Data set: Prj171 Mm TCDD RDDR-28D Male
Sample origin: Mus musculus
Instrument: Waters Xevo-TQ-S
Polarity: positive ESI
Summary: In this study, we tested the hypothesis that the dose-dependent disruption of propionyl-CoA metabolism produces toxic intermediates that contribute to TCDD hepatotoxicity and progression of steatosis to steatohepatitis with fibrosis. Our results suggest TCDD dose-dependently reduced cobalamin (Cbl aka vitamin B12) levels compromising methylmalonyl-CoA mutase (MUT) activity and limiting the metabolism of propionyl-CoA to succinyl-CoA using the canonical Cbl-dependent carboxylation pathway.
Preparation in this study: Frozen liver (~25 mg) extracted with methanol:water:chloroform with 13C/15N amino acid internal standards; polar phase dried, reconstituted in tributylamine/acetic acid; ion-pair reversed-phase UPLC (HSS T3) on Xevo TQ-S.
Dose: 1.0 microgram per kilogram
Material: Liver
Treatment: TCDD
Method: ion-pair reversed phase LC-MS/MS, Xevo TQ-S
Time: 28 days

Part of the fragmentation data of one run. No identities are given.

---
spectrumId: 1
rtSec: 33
mz_array: [150.100,194.000]
intensity_array: [34,100]

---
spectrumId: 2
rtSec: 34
mz_array: [150.100,194.000]
intensity_array: [42,100]

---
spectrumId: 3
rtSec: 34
mz_array: [150.100,194.000]
intensity_array: [26,100]

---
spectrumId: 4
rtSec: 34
mz_array: [150.100,194.000]
intensity_array: [37,100]

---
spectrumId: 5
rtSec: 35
mz_array: [150.100,194.000]
intensity_array: [31,100]

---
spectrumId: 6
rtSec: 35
mz_array: [150.100,194.000]
intensity_array: [32,100]

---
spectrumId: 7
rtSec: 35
mz_array: [150.100,194.000]
intensity_array: [34,100]

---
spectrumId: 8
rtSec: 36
mz_array: [150.100,194.000]
intensity_array: [25,100]

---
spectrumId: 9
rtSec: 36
mz_array: [150.100,156.100,194.000]
intensity_array: [35,5,100]

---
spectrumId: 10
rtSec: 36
mz_array: [150.100,156.100,194.000]
intensity_array: [40,4,100]

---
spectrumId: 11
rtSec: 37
mz_array: [150.100,194.000]
intensity_array: [53,100]

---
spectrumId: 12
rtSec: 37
mz_array: [150.100,194.000]
intensity_array: [39,100]
